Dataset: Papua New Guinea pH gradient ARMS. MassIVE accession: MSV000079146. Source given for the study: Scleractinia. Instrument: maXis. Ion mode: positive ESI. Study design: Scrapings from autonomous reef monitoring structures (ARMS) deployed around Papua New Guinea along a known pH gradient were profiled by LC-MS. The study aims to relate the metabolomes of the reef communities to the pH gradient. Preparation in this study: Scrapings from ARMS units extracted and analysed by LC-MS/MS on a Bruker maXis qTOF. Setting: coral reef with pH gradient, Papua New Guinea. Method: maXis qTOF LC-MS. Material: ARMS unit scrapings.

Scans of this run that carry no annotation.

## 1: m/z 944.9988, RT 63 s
238.029,999;
264.902,250;
455.704,265;
749.151,531;
783.990,640;
926.228,453;
929.696,484

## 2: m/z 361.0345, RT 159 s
99.986,59;
101.954,73;
119.047,135;
132.925,56;
148.079,111;
149.056,60;
161.073,64;
186.125,60;
189.927,72;
213.964,79;
224.976,56;
226.990,876;
227.996,104;
228.991,999;
229.083,95;
229.996,85;
235.899,59;
283.104,60;
308.898,55;
332.848,64;
333.040,70;
340.917,90

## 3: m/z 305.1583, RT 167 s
93.067,104;
98.972,88;
127.957,79;
143.883,106;
150.077,256;
168.898,100;
179.909,63;
187.009,61;
211.929,98;
227.208,47;
230.913,102;
238.945,68;
262.930,174;
265.926,50;
267.158,93;
276.890,84;
280.945,90;
305.157,999

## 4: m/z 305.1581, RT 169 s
101.944,57;
106.980,32;
112.918,56;
112.990,49;
124.989,68;
129.053,74;
135.001,54;
150.079,125;
150.967,76;
157.889,52;
179.947,37;
189.042,45;
216.915,63;
221.103,65;
230.965,41;
236.894,52;
244.913,95;
248.925,80;
249.925,50;
256.853,44;
294.902,30;
305.156,999

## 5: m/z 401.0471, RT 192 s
111.050,118;
125.131,113;
140.917,135;
149.012,91;
201.079,108;
205.882,160;
218.924,116;
226.990,999;
227.899,145;
227.995,103;
228.989,758;
229.992,125;
259.943,135;
271.105,101;
293.096,138;
319.086,121;
322.240,106;
336.211,133;
339.031,130;
339.240,140;
347.037,118;
362.828,106

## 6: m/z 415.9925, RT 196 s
249.087,278;
292.061,202;
293.027,165;
300.077,165;
301.083,289;
302.090,759;
303.090,165;
326.020,165;
334.063,999;
335.062,480;
353.014,174;
353.999,245;
366.000,240;
367.014,151;
370.944,307;
372.941,420;
381.015,309;
382.003,196;
383.009,176;
384.977,185;
413.993,427;
415.993,249

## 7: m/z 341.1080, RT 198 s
107.058,81;
110.071,96;
124.086,999;
139.002,84;
147.044,107;
151.094,84;
163.027,86;
167.015,79;
187.031,81;
204.019,94;
206.923,87;
220.035,92;
228.058,124;
232.041,149;
243.852,133;
293.064,114;
315.244,81;
315.881,89;
319.090,126;
339.162,96;
339.214,92;
341.111,104

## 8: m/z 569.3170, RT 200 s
192.081,112;
220.940,167;
226.950,102;
253.106,77;
298.896,132;
322.934,87;
324.155,145;
335.923,145;
341.056,127;
350.877,82;
359.104,132;
361.949,110;
367.380,172;
407.067,122;
411.125,102;
412.967,87;
434.942,147;
442.307,127;
448.983,155;
451.052,87;
479.955,85;
569.314,999

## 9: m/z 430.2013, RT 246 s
101.948,148;
134.920,125;
150.093,115;
155.099,148;
174.077,146;
183.965,140;
188.108,156;
258.131,181;
258.184,999;
259.185,169;
265.132,118;
276.198,125;
285.107,158;
295.316,156;
313.220,125;
317.135,118;
340.844,166;
345.190,166;
359.173,128;
359.893,164;
373.206,89;
428.162,133

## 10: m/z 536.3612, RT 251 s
175.076,114;
175.985,126;
193.061,121;
223.090,116;
249.139,121;
268.940,144;
272.260,104;
273.102,119;
286.113,104;
349.232,111;
354.874,101;
365.933,114;
395.894,114;
422.052,106;
422.314,131;
422.477,172;
482.321,114;
484.330,154;
500.337,195;
501.354,190;
518.350,276;
536.362,999

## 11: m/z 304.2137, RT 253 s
110.975,139;
147.117,139;
148.091,132;
161.089,139;
162.091,341;
162.923,144;
176.060,144;
176.110,141;
188.108,139;
189.076,183;
200.953,141;
203.126,484;
204.088,144;
204.136,269;
205.140,172;
211.142,134;
218.106,630;
219.105,199;
221.140,387;
249.143,134;
261.158,438;
304.215,999

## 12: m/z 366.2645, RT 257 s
107.085,29;
109.027,29;
135.117,80;
136.931,31;
137.003,35;
143.992,29;
152.142,294;
153.146,33;
155.106,29;
194.159,60;
212.024,34;
212.163,999;
213.166,94;
214.171,45;
231.903,32;
256.932,29;
260.965,35;
278.180,30;
294.904,29;
299.189,30;
338.206,32;
366.262,566

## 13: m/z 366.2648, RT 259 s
105.072,166;
134.996,96;
152.143,323;
155.101,94;
161.134,98;
165.025,98;
170.056,102;
189.919,129;
195.152,106;
201.093,106;
212.162,999;
213.168,254;
214.168,113;
229.066,123;
269.042,127;
293.925,131;
303.099,82;
309.098,94;
340.039,115;
347.152,129;
352.908,121;
366.267,528

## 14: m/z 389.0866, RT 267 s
105.061,116;
118.061,114;
121.065,536;
122.069,125;
130.059,137;
130.889,134;
143.073,788;
162.094,260;
175.073,146;
195.138,169;
199.105,121;
213.156,139;
217.097,134;
221.082,121;
221.990,999;
223.988,990;
233.977,121;
234.993,134;
236.000,125;
256.091,234;
289.878,116;
298.931,116

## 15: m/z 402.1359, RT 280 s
146.066,96;
147.044,119;
157.100,105;
174.053,999;
175.052,150;
177.080,112;
183.078,134;
211.049,96;
214.125,116;
217.153,137;
223.075,96;
223.950,134;
227.977,99;
250.819,103;
263.948,103;
268.091,426;
277.958,105;
280.022,152;
300.944,110;
337.077,101;
346.907,110;
359.244,105

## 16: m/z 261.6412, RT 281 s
123.076,640;
130.964,606;
133.022,606;
133.095,595;
145.098,707;
147.980,718;
149.042,595;
159.117,595;
171.117,595;
186.139,696;
188.105,999;
189.064,819;
195.116,617;
202.768,617;
206.120,662;
207.138,808;
214.105,662;
226.118,875;
231.140,572;
232.101,730;
235.127,764;
253.135,640

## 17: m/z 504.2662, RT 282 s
207.024,45;
210.108,52;
217.129,48;
275.092,43;
275.964,46;
304.101,38;
321.099,38;
331.032,47;
390.323,37;
396.124,42;
397.151,39;
409.150,44;
412.086,45;
417.213,49;
423.198,42;
445.238,52;
469.260,56;
486.247,40;
488.267,45;
488.297,87;
502.459,109;
504.266,999

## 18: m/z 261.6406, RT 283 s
121.097,369;
131.080,401;
157.100,360;
157.899,385;
158.994,426;
160.990,450;
172.983,409;
176.120,475;
178.992,377;
185.130,459;
186.082,999;
188.080,262;
198.076,442;
199.089,393;
199.114,336;
203.096,524;
207.978,581;
212.103,459;
216.089,385;
222.128,418;
231.140,573;
244.107,278

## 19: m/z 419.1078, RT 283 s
121.104,53;
135.084,88;
142.946,94;
149.100,105;
207.046,84;
215.920,69;
232.128,76;
248.075,58;
249.104,80;
258.857,58;
269.182,69;
281.135,70;
283.855,62;
290.133,88;
315.175,82;
316.125,79;
317.198,65;
322.123,58;
333.200,63;
349.127,71;
417.294,69;
419.104,999

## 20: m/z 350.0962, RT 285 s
95.086,52;
100.111,57;
135.077,97;
149.942,56;
173.138,48;
179.106,53;
187.115,45;
189.141,80;
195.110,47;
195.881,67;
212.129,69;
217.117,53;
222.158,56;
234.069,45;
247.085,187;
248.094,57;
259.086,999;
259.197,54;
260.088,279;
261.088,96;
274.079,44;
282.111,47

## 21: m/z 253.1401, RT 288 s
97.990,161;
121.028,999;
122.030,331;
128.992,155;
135.118,134;
144.995,131;
149.058,625;
157.902,118;
160.032,109;
170.934,109;
175.102,170;
178.888,131;
182.986,137;
185.046,155;
188.023,128;
205.115,170;
218.127,155;
224.145,194;
225.152,137;
229.099,152;
238.161,125;
247.095,158

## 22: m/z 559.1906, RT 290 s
158.960,122;
194.935,96;
249.136,143;
288.938,139;
289.083,115;
292.899,145;
299.127,96;
331.165,174;
332.281,109;
336.237,89;
347.118,117;
351.135,102;
355.208,93;
360.932,119;
384.931,106;
389.246,111;
397.861,109;
435.058,89;
463.461,113;
540.367,187;
544.353,106;
559.190,999

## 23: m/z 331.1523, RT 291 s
105.070,176;
110.061,259;
112.986,141;
121.067,148;
133.099,133;
134.096,136;
136.920,133;
146.080,999;
147.085,262;
185.193,143;
211.092,148;
228.961,154;
240.216,156;
252.234,181;
259.136,143;
260.232,166;
271.123,186;
272.122,148;
278.253,216;
296.264,410;
314.271,579;
315.266,269

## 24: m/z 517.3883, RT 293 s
151.075,213;
178.096,160;
227.056,154;
253.151,157;
254.206,151;
277.102,127;
287.137,160;
296.956,139;
299.127,119;
299.207,172;
305.202,136;
313.935,139;
341.248,133;
352.023,119;
352.860,151;
356.402,175;
401.011,166;
424.197,133;
426.870,187;
478.126,181;
515.371,136;
517.385,999

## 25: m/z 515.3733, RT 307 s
144.978,65;
157.065,74;
173.124,57;
179.098,59;
197.139,54;
225.113,75;
229.093,55;
241.041,71;
269.166,61;
297.237,69;
308.126,74;
321.912,64;
333.236,78;
347.968,62;
372.890,59;
391.065,68;
398.257,55;
410.056,103;
419.202,62;
427.223,78;
513.355,302;
515.370,999

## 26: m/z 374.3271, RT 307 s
95.086,141;
105.063,109;
114.050,114;
142.932,137;
151.993,118;
173.082,111;
181.093,146;
186.916,181;
188.916,109;
215.981,116;
220.905,109;
224.937,130;
254.946,130;
264.270,102;
278.047,130;
293.236,137;
310.204,167;
310.308,999;
311.310,199;
312.332,151;
338.316,162;
356.306,116

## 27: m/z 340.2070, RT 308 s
118.082,53;
123.084,45;
130.084,999;
131.089,77;
147.077,58;
147.118,51;
148.122,57;
149.065,53;
158.994,111;
163.146,46;
213.091,58;
213.126,49;
220.150,44;
224.155,56;
232.157,58;
240.228,77;
241.169,130;
255.059,49;
259.173,54;
280.947,51;
323.244,44;
340.204,60

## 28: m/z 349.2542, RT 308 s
100.111,999;
101.112,235;
105.075,156;
107.085,188;
108.090,139;
121.065,218;
121.099,153;
133.106,163;
146.115,962;
147.116,237;
151.113,156;
158.963,142;
158.991,209;
178.098,139;
199.119,149;
211.065,139;
235.886,165;
245.055,142;
269.224,165;
271.088,163;
281.141,160;
331.193,149

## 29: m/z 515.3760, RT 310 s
95.082,141;
121.062,151;
140.949,115;
179.098,180;
180.063,172;
205.120,141;
214.888,151;
220.931,156;
225.160,115;
272.118,130;
272.920,143;
273.137,133;
279.206,201;
293.133,143;
302.107,175;
319.189,141;
321.129,115;
325.137,117;
364.862,149;
381.206,154;
407.054,117;
515.369,999

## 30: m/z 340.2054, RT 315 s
97.098,71;
106.067,80;
123.078,73;
130.085,999;
131.088,231;
163.075,92;
194.990,82;
196.901,83;
199.097,86;
199.142,79;
206.926,67;
222.107,98;
223.066,127;
224.904,62;
233.181,59;
242.922,59;
245.028,93;
252.884,65;
256.882,62;
257.130,68;
264.122,62;
324.151,61
